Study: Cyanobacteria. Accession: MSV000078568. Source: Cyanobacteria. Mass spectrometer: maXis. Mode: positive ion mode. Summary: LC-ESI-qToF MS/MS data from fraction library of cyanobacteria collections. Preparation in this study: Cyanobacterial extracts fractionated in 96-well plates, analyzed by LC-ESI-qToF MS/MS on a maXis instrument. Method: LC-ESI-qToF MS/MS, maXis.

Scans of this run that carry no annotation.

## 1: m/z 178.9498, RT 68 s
strong (>30%): 101.0029
medium (5-30%): 97.9910 98.9922 101.0441 107.9959 116.0068 117.9406 136.9983 137.9315 137.9978 139.0533 140.0098 157.9987 162.9758

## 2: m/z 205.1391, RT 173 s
strong (>30%): 178.1204
medium (5-30%): 59.9836 97.0993 131.0007 133.1022 143.0809 143.9893 147.0474 161.1285 162.9758 174.1290 179.1219 189.0622 196.0758

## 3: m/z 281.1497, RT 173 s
strong (>30%): 205.1337
medium (5-30%): 119.0490 147.0788 159.0814 177.0294 178.1178 189.0348 203.1179 205.0937 206.1331 212.9183 219.1214 237.1607 242.0304

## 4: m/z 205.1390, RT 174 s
strong (>30%): 178.1215
medium (5-30%): 46.0323 66.0221 133.0655 143.9964 154.9671 162.9724 171.9955 175.0888 178.1542 179.1198 196.1363 197.1361 201.0896

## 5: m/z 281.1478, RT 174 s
strong (>30%): 205.1320
medium (5-30%): 61.9256 138.0605 178.1215 203.1207 205.0634 206.1342 222.0029 223.0656 239.0522
weak (<5%): 162.0087 179.1246 180.9863 207.1005

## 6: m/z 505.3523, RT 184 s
strong (>30%): 238.9322 343.2188 345.1311 359.6614 389.1888 427.1784 430.1076 457.1675 461.1672 463.8890 482.2784 502.2161 502.4507 503.3025

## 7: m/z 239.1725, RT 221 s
strong (>30%): 98.0398 136.9787 155.0746 162.9747 177.1627 179.9680 180.9834 196.9274 199.0638 237.1920

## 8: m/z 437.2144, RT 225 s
strong (>30%): 220.1012 221.1209 239.1622 241.0166 257.1921 288.9195 320.8785 350.9483 362.1678 364.6600 374.1216 378.1893 434.2923 435.2191

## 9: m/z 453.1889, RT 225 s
strong (>30%): 239.1614
medium (5-30%): 240.1616
weak (<5%): 111.0429 117.0479 120.9595 172.1243 241.1715 280.1856 318.8748 334.9161 339.1794 367.1189 379.1380 429.1545

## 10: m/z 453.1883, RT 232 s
strong (>30%): 239.1620
medium (5-30%): 221.9918 240.1643 282.9037 314.8865 376.9213 397.0440 397.2978 413.2608 426.3151 434.2816 437.2741 443.1592 451.2199

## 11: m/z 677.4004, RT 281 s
strong (>30%): 315.0990 362.9189 515.3185 516.3137 635.3762 635.7976 644.3864
medium (5-30%): 275.1629 315.2509 473.9727 480.4540 523.7942 576.0142 582.7581

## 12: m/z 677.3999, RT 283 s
strong (>30%): 128.9558 132.9888 145.0528 239.2351 264.9283 475.2606 515.3179 542.8973 602.8057 675.3975
medium (5-30%): 185.0417 460.3608 566.2704 626.2407
